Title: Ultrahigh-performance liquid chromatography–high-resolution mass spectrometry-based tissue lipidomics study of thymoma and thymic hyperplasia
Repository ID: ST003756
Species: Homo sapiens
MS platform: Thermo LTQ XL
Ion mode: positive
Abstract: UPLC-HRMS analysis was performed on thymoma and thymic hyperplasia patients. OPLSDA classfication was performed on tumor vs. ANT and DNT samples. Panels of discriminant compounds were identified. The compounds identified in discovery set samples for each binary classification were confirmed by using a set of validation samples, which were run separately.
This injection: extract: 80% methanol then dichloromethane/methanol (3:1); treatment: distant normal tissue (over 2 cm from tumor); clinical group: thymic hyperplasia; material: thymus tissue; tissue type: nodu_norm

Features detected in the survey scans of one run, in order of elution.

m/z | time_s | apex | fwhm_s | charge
192.977 | 436 | 6.1e3 | 11 | -
785.713 | 436 | 5.4e3 | 8 | -
822.538 | 436 | 4.6e3 | 11 | -
785.863 | 436 | 3.8e3 | 7 | -
785.612 | 436 | 4.3e4 | 14 | 1
690.505 | 436 | 2.1e4 | 12 | 1
196.148 | 436 | 1.8e4 | 14 | -
784.903 | 436 | 8.5e3 | 8 | -
785.668 | 436 | 8.0e3 | 13 | -
872.555 | 436 | 5.7e3 | 9 | -
784.845 | 436 | 5.3e3 | 7 | -
784.290 | 436 | 4.4e3 | 7 | -
196.817 | 437 | 1.9e4 | 5 | -
196.399 | 437 | 8.0e3 | 15 | -
523.598 | 437 | 5.4e3 | 8 | -
743.532 | 437 | 4.9e3 | 9 | -
784.656 | 438 | 2.3e4 | 10 | 1
784.496 | 438 | 1.7e4 | 11 | 1
784.476 | 438 | 1.4e4 | 12 | 1
785.523 | 438 | 1.3e4 | 10 | -
785.498 | 438 | 9.8e3 | 12 | -
784.793 | 438 | 7.2e3 | 9 | -
784.339 | 438 | 6.9e3 | 11 | 3
198.689 | 438 | 6.5e3 | 18 | -
758.880 | 438 | 5.9e3 | 9 | -
784.836 | 438 | 5.7e3 | 11 | -
784.823 | 438 | 5.5e3 | 8 | -
617.967 | 438 | 5.1e3 | 6 | -
241.395 | 438 | 4.6e3 | 6 | -
196.274 | 438 | 3.8e3 | 7 | -
784.557 | 439 | 6.1e4 | 14 | 1
758.539 | 439 | 6.1e4 | 7 | -
806.564 | 439 | 2.6e4 | 17 | 1
784.684 | 439 | 1.5e4 | 13 | -
786.619 | 439 | 1.1e4 | 14 | -
784.357 | 439 | 7.6e3 | 10 | 3
794.764 | 439 | 7.0e3 | 21 | -
795.571 | 439 | 5.9e3 | 9 | 2
122.125 | 439 | 5.2e3 | 39 | -
759.696 | 439 | 4.8e3 | 6 | -
968.540 | 439 | 4.1e3 | 11 | -
784.855 | 439 | 3.8e3 | 4 | -
758.522 | 440 | 2.7e4 | 8 | -
900.550 | 440 | 1.4e4 | 15 | 1
522.595 | 440 | 1.4e4 | 13 | -
787.609 | 440 | 1.0e4 | 6 | -
784.708 | 440 | 9.3e3 | 18 | -
429.146 | 440 | 6.0e3 | 6 | -
212.149 | 440 | 4.9e3 | 12 | -
784.305 | 440 | 4.9e3 | 7 | 2
205.085 | 440 | 4.7e3 | 14 | -
315.291 | 440 | 3.8e3 | 6 | -
792.585 | 441 | 1.6e4 | 10 | 1
784.486 | 441 | 1.0e4 | 6 | -
198.692 | 441 | 1.0e4 | 20 | -
196.820 | 442 | 1.6e4 | 7 | -
705.567 | 442 | 9.7e3 | 8 | -
705.560 | 442 | 6.7e3 | 5 | -
705.626 | 442 | 5.2e3 | 10 | -
1142.268 | 442 | 4.9e3 | 7 | -
784.796 | 442 | 4.7e3 | 7 | -
775.552 | 442 | 4.6e3 | 16 | -
758.329 | 442 | 4.0e3 | 7 | -
785.728 | 442 | 3.7e3 | 5 | -
727.571 | 443 | 5.0e3 | 9 | -
854.572 | 445 | 1.4e4 | 11 | 1
818.602 | 445 | 1.2e4 | 16 | 1
785.654 | 445 | 9.2e3 | 4 | -
540.533 | 445 | 4.8e3 | 10 | -
613.594 | 445 | 4.5e3 | 13 | -
196.818 | 446 | 1.1e4 | 13 | -
864.594 | 446 | 8.5e3 | 21 | -
156.149 | 447 | 5.1e3 | 32 | -
798.597 | 449 | 2.6e4 | 12 | 1
612.590 | 449 | 1.1e4 | 11 | -
813.606 | 449 | 6.4e3 | 10 | -
909.542 | 450 | 9.1e3 | 12 | 1
627.533 | 450 | 4.7e3 | 14 | -
865.598 | 450 | 4.4e3 | 16 | -
100.512 | 451 | 5.9e4 | 12 | -
932.620 | 451 | 3.4e4 | 10 | 1
100.623 | 451 | 2.8e4 | 11 | -
860.613 | 451 | 8.4e3 | 13 | 1
385.349 | 451 | 5.2e3 | 35 | -
184.073 | 451 | 4.0e3 | 84 | -
887.561 | 452 | 9.1e3 | 11 | 1
114.065 | 452 | 8.7e3 | 89 | -
957.524 | 452 | 7.8e3 | 13 | 1
824.613 | 452 | 5.8e3 | 14 | 1
524.502 | 453 | 1.6e4 | 9 | 1
904.633 | 453 | 5.3e3 | 13 | 1
544.455 | 454 | 8.7e3 | 81 | -
283.018 | 454 | 4.5e3 | 58 | -
930.603 | 454 | 3.8e3 | 16 | 1
111.091 | 455 | 4.9e4 | 30 | -
792.550 | 455 | 1.4e4 | 23 | -
494.564 | 455 | 1.3e4 | 15 | -
572.486 | 455 | 1.0e4 | 43 | -
682.361 | 455 | 5.4e3 | 66 | 1
569.559 | 455 | 5.2e3 | 10 | 1
716.550 | 458 | 1.1e4 | 16 | 1
716.487 | 458 | 9.3e3 | 10 | 1
793.553 | 458 | 6.9e3 | 25 | -
495.567 | 458 | 4.1e3 | 11 | -
738.502 | 459 | 9.4e3 | 11 | 1
784.520 | 459 | 6.2e3 | 18 | -
575.466 | 459 | 5.3e3 | 18 | 1
920.462 | 459 | 5.1e3 | 12 | -
573.489 | 459 | 4.1e3 | 26 | -
312.016 | 459 | 3.7e3 | 21 | -
784.650 | 460 | 6.0e3 | 13 | -
318.300 | 460 | 4.8e3 | 70 | -
834.597 | 461 | 2.5e4 | 17 | -
196.817 | 461 | 9.7e3 | 5 | -
832.488 | 461 | 6.8e3 | 11 | 1
632.606 | 461 | 3.8e3 | 36 | -
762.526 | 462 | 6.1e4 | 19 | 1
575.479 | 462 | 7.0e3 | 10 | -
804.494 | 462 | 4.3e3 | 17 | 1
388.392 | 462 | 3.9e3 | 25 | -
716.500 | 463 | 8.3e3 | 16 | 1
304.299 | 463 | 4.3e3 | 83 | -
196.819 | 465 | 8.5e3 | 17 | -
785.532 | 465 | 3.7e3 | 13 | -
601.491 | 466 | 3.8e3 | 11 | -
710.570 | 467 | 1.2e4 | 11 | 1
682.538 | 467 | 6.7e3 | 12 | 1
167.154 | 467 | 6.1e3 | 35 | -
273.493 | 467 | 6.0e3 | 12 | -
359.370 | 467 | 4.5e3 | 41 | -
118.086 | 468 | 6.9e4 | 11 | -
764.517 | 468 | 7.1e3 | 10 | 1
601.500 | 468 | 5.1e3 | 14 | -
858.503 | 468 | 4.7e3 | 15 | 1
374.361 | 468 | 4.4e3 | 38 | -
838.557 | 469 | 2.8e4 | 16 | 1
742.562 | 470 | 1.1e4 | 10 | 1
692.557 | 470 | 8.9e3 | 15 | 1
742.511 | 470 | 7.5e3 | 10 | 1
796.583 | 471 | 6.8e4 | 12 | 1
822.596 | 471 | 5.3e3 | 16 | -
743.602 | 472 | 5.4e3 | 14 | -
430.407 | 473 | 1.5e4 | 81 | -
908.618 | 473 | 6.7e3 | 15 | 1
240.180 | 473 | 5.1e3 | 40 | -
280.263 | 473 | 3.6e3 | 94 | -
614.175 | 474 | 5.9e3 | 14 | 1
601.480 | 474 | 4.4e3 | 17 | -
210.196 | 475 | 5.6e3 | 61 | -
358.367 | 476 | 1.8e4 | 81 | -
801.616 | 476 | 1.7e4 | 16 | -
638.213 | 476 | 9.7e3 | 13 | 1
159.149 | 476 | 7.7e3 | 51 | -
568.545 | 476 | 4.9e3 | 9 | -
111.091 | 478 | 5.6e4 | 13 | -
100.111 | 478 | 1.7e4 | 79 | -
331.339 | 478 | 3.7e3 | 67 | -
800.614 | 479 | 4.6e4 | 14 | -
802.620 | 479 | 4.2e3 | 17 | -
719.576 | 480 | 9.5e3 | 19 | -
750.541 | 480 | 7.6e3 | 39 | -
838.619 | 480 | 5.4e3 | 13 | -
886.628 | 480 | 4.3e3 | 12 | 1
660.638 | 481 | 1.4e4 | 56 | -
196.815 | 481 | 6.4e3 | 10 | -
502.291 | 482 | 1.8e4 | 15 | 1
116.143 | 484 | 3.6e4 | 81 | 1
718.573 | 484 | 2.7e4 | 19 | -
584.522 | 484 | 5.5e3 | 15 | 1
250.956 | 485 | 4.1e4 | 82 | -
742.571 | 485 | 1.3e4 | 13 | 1
460.267 | 485 | 9.0e3 | 64 | -
100.075 | 485 | 6.5e3 | 39 | -
137.045 | 485 | 5.4e3 | 32 | -
111.091 | 486 | 6.2e4 | 33 | -
530.346 | 486 | 1.5e4 | 73 | -
661.641 | 486 | 5.9e3 | 66 | -
103.122 | 486 | 3.8e3 | 51 | -
782.568 | 487 | 5.1e4 | 14 | 1
117.138 | 487 | 2.1e4 | 77 | -
766.537 | 488 | 5.6e4 | 14 | 1
274.274 | 488 | 3.3e4 | 82 | -
139.122 | 488 | 2.9e4 | 81 | -
104.106 | 488 | 1.5e4 | 58 | -
110.059 | 488 | 9.6e3 | 84 | -
141.113 | 488 | 9.2e3 | 44 | -
810.522 | 488 | 7.3e3 | 23 | -
187.126 | 488 | 5.3e3 | 28 | -
212.149 | 488 | 5.0e3 | 84 | -
875.530 | 489 | 8.7e3 | 18 | 1
833.598 | 490 | 1.4e4 | 22 | -
132.138 | 491 | 4.8e3 | 10 | -
436.341 | 492 | 5.9e4 | 74 | -
116.106 | 492 | 2.0e4 | 83 | -
125.107 | 492 | 1.9e4 | 82 | -
131.117 | 492 | 5.1e3 | 44 | -
788.514 | 492 | 4.8e3 | 12 | 1
724.525 | 493 | 1.3e4 | 22 | 1
182.165 | 493 | 1.0e4 | 25 | -
522.595 | 493 | 1.0e4 | 47 | -
221.060 | 493 | 5.3e3 | 19 | -
811.525 | 493 | 4.1e3 | 21 | -
791.549 | 494 | 9.3e3 | 21 | -
522.522 | 494 | 7.4e3 | 8 | 1
196.821 | 494 | 6.4e3 | 9 | -
594.580 | 496 | 3.9e4 | 12 | 1
330.336 | 496 | 2.2e4 | 81 | -
141.138 | 496 | 1.5e4 | 71 | -
792.551 | 496 | 1.4e4 | 14 | 1
788.574 | 496 | 5.0e3 | 15 | -
109.075 | 496 | 4.5e3 | 27 | -
256.175 | 496 | 4.0e3 | 82 | -
324.216 | 497 | 1.8e4 | 52 | -
384.934 | 497 | 6.7e3 | 80 | -
138.054 | 497 | 5.9e3 | 62 | -
798.597 | 498 | 1.9e4 | 15 | 1
130.158 | 498 | 1.7e4 | 66 | -
157.133 | 498 | 1.2e4 | 58 | -
196.817 | 498 | 6.3e3 | 12 | -
860.612 | 498 | 4.6e3 | 12 | -
775.589 | 498 | 4.0e3 | 15 | -
171.149 | 499 | 3.6e4 | 80 | -
820.618 | 499 | 1.1e4 | 23 | 1
302.305 | 499 | 1.0e4 | 82 | 1
168.123 | 499 | 7.6e3 | 69 | -
275.277 | 499 | 3.9e3 | 87 | -
136.061 | 499 | 3.8e3 | 5 | -
768.552 | 501 | 4.4e4 | 14 | 1
604.579 | 501 | 3.8e4 | 10 | 1
516.424 | 501 | 8.3e3 | 81 | -
437.344 | 502 | 1.2e4 | 79 | -
150.112 | 502 | 5.8e3 | 30 | -
311.330 | 502 | 4.2e3 | 12 | -
836.612 | 503 | 4.4e4 | 19 | 1
268.300 | 503 | 1.3e4 | 10 | -
755.539 | 503 | 7.0e3 | 15 | -
764.571 | 503 | 5.8e3 | 14 | 1
777.567 | 505 | 4.7e3 | 11 | 1
116.126 | 505 | 3.9e3 | 28 | -
736.542 | 506 | 4.3e4 | 14 | 1
906.603 | 506 | 1.3e4 | 14 | 1
754.536 | 506 | 1.3e4 | 15 | -
196.821 | 506 | 7.7e3 | 13 | -
744.525 | 506 | 4.6e3 | 6 | -
744.652 | 506 | 4.2e3 | 15 | -
663.451 | 507 | 2.3e4 | 13 | 1
659.542 | 507 | 4.8e3 | 12 | -
610.539 | 508 | 7.1e4 | 11 | 1
708.543 | 508 | 5.3e3 | 14 | 1
531.349 | 508 | 4.8e3 | 79 | -
194.117 | 508 | 3.8e3 | 22 | -
582.507 | 509 | 3.0e4 | 12 | 1
478.292 | 510 | 6.5e4 | 14 | 1
686.570 | 510 | 2.1e4 | 14 | 1
658.538 | 510 | 1.2e4 | 15 | -
125.070 | 510 | 4.8e3 | 16 | -
744.556 | 512 | 9.6e3 | 16 | 1
548.254 | 512 | 4.8e3 | 16 | -
143.154 | 513 | 1.1e4 | 68 | -
744.630 | 513 | 7.5e3 | 12 | 1
820.603 | 514 | 5.8e3 | 12 | 1
770.578 | 514 | 4.2e3 | 16 | 1
184.180 | 515 | 1.9e4 | 78 | -
145.169 | 516 | 5.4e4 | 83 | 1
759.571 | 516 | 5.2e4 | 16 | -
770.630 | 516 | 6.9e3 | 17 | 1
712.586 | 516 | 6.3e3 | 11 | 1
719.604 | 516 | 5.7e3 | 13 | -
151.096 | 516 | 5.5e3 | 21 | -
156.149 | 516 | 5.2e3 | 19 | -
158.117 | 518 | 3.8e3 | 12 | -
196.154 | 519 | 4.1e3 | 15 | -
726.543 | 520 | 2.8e4 | 14 | 1
862.628 | 520 | 6.2e3 | 24 | 1
520.507 | 522 | 2.0e4 | 11 | -
122.096 | 522 | 4.9e3 | 19 | -
745.607 | 523 | 8.2e3 | 6 | -
734.428 | 523 | 7.2e3 | 9 | 2
734.289 | 523 | 5.2e3 | 8 | -
1076.026 | 523 | 3.8e3 | 7 | -
700.526 | 524 | 2.9e4 | 17 | 1
752.555 | 524 | 2.1e4 | 11 | 1
838.556 | 524 | 2.0e4 | 21 | 1
816.562 | 524 | 7.1e3 | 29 | -
735.157 | 524 | 4.2e3 | 10 | -
734.642 | 525 | 1.9e4 | 5 | -
521.511 | 526 | 5.9e3 | 17 | -
733.567 | 526 | 5.6e3 | 7 | -
429.205 | 526 | 4.9e3 | 11 | -
538.505 | 526 | 4.9e3 | 5 | -
890.528 | 526 | 4.7e3 | 12 | -
753.586 | 526 | 4.7e3 | 10 | -
772.521 | 526 | 4.5e3 | 11 | -
734.971 | 526 | 3.6e3 | 7 | -
735.605 | 527 | 4.7e4 | 11 | 1
815.559 | 527 | 4.4e4 | 18 | -
735.535 | 527 | 3.9e4 | 6 | -
850.535 | 527 | 2.1e4 | 13 | 1
183.645 | 527 | 1.9e4 | 17 | -
801.566 | 527 | 1.1e4 | 11 | 1
734.355 | 527 | 9.7e3 | 4 | 3
735.661 | 527 | 9.4e3 | 16 | -
799.602 | 527 | 9.1e3 | 11 | -
734.855 | 527 | 8.6e3 | 12 | 2
183.895 | 527 | 8.4e3 | 15 | -
735.698 | 527 | 8.0e3 | 8 | -
731.535 | 527 | 7.9e3 | 9 | -
734.329 | 527 | 7.7e3 | 6 | 2
822.540 | 527 | 7.1e3 | 13 | -
734.811 | 527 | 6.2e3 | 13 | -
734.278 | 527 | 6.2e3 | 12 | 2
183.770 | 527 | 6.0e3 | 11 | -
734.126 | 527 | 4.5e3 | 8 | -
635.643 | 527 | 4.1e3 | 9 | -
735.071 | 527 | 4.0e3 | 8 | 3
196.736 | 527 | 3.9e3 | 9 | -
112.075 | 527 | 3.7e3 | 60 | -
756.549 | 528 | 3.4e4 | 12 | 1
735.480 | 528 | 1.1e4 | 13 | 1
735.432 | 528 | 7.5e3 | 8 | -
734.861 | 528 | 7.0e3 | 9 | 2
735.456 | 528 | 6.9e3 | 11 | -
918.522 | 528 | 6.0e3 | 10 | -
745.556 | 528 | 5.9e3 | 8 | 2
734.525 | 529 | 3.7e4 | 13 | 1
734.635 | 529 | 3.6e4 | 13 | 1
731.549 | 529 | 1.1e4 | 12 | -
734.300 | 529 | 6.4e3 | 9 | 2
735.341 | 529 | 4.5e3 | 8 | 3
133.105 | 529 | 4.3e3 | 9 | -
735.552 | 530 | 4.9e4 | 14 | 1
734.886 | 530 | 5.3e3 | 10 | -
734.945 | 530 | 4.6e3 | 11 | 3
734.214 | 530 | 4.3e3 | 7 | -
735.625 | 531 | 1.5e4 | 13 | 1
798.597 | 531 | 1.5e4 | 14 | -
735.508 | 531 | 1.3e4 | 12 | -
734.431 | 531 | 1.3e4 | 9 | 3
734.817 | 531 | 8.6e3 | 7 | -
768.566 | 531 | 6.3e3 | 12 | -
745.064 | 531 | 5.5e3 | 10 | -
1125.355 | 531 | 4.8e3 | 7 | -
736.887 | 531 | 4.5e3 | 14 | -
1150.338 | 531 | 4.3e3 | 10 | -
760.478 | 532 | 1.9e4 | 5 | -
734.466 | 532 | 1.8e4 | 13 | 1
186.854 | 532 | 9.4e3 | 13 | -
734.397 | 532 | 8.8e3 | 15 | 2
186.976 | 532 | 4.5e3 | 12 | -
768.550 | 533 | 2.8e4 | 17 | 1
730.540 | 533 | 2.2e4 | 15 | 1
734.476 | 533 | 2.1e4 | 13 | -
196.816 | 533 | 1.9e4 | 8 | -
738.579 | 533 | 1.5e4 | 15 | -
734.491 | 533 | 1.5e4 | 7 | -
794.778 | 533 | 8.6e3 | 11 | -
760.933 | 533 | 6.5e3 | 7 | -
984.516 | 533 | 4.2e3 | 16 | -
196.896 | 533 | 3.9e3 | 11 | -
760.763 | 534 | 1.2e4 | 20 | -
1148.852 | 534 | 7.8e3 | 10 | 1
231.116 | 534 | 6.0e3 | 13 | -
734.308 | 534 | 4.9e3 | 11 | -
196.809 | 534 | 4.9e3 | 12 | -
166.018 | 534 | 4.0e3 | 9 | -
186.983 | 534 | 3.8e3 | 12 | -
760.500 | 535 | 2.4e4 | 16 | -
760.435 | 535 | 1.6e4 | 17 | 3
735.613 | 535 | 1.5e4 | 12 | -
762.551 | 535 | 1.3e4 | 7 | -
760.278 | 535 | 8.0e3 | 15 | -
1162.342 | 535 | 5.7e3 | 7 | 2
1175.855 | 535 | 5.4e3 | 11 | -
732.638 | 535 | 5.1e3 | 18 | -
760.881 | 536 | 1.2e4 | 13 | 2
760.866 | 536 | 1.2e4 | 8 | -
760.796 | 536 | 9.2e3 | 8 | 2
760.827 | 536 | 9.0e3 | 15 | 2
761.744 | 536 | 8.6e3 | 12 | -
760.198 | 536 | 6.7e3 | 18 | -
734.378 | 536 | 6.1e3 | 7 | -
796.065 | 536 | 6.1e3 | 12 | -
761.227 | 536 | 4.9e3 | 6 | -
194.060 | 536 | 4.0e3 | 7 | -
198.695 | 536 | 1.0e4 | 6 | -
760.975 | 536 | 7.3e3 | 16 | -
734.672 | 536 | 7.0e3 | 6 | -
762.501 | 536 | 5.6e3 | 11 | -
761.209 | 536 | 5.5e3 | 9 | -
760.218 | 536 | 5.4e3 | 9 | -
761.841 | 536 | 5.2e3 | 7 | -
763.271 | 536 | 4.7e3 | 10 | -
1010.531 | 536 | 4.5e3 | 26 | -
760.646 | 537 | 5.8e4 | 16 | 1
760.671 | 537 | 3.1e4 | 15 | -
760.690 | 537 | 3.0e4 | 17 | 1
760.484 | 537 | 2.8e4 | 14 | 1
760.679 | 537 | 2.7e4 | 20 | 1
760.470 | 537 | 2.3e4 | 19 | 1
760.446 | 537 | 2.1e4 | 15 | 3
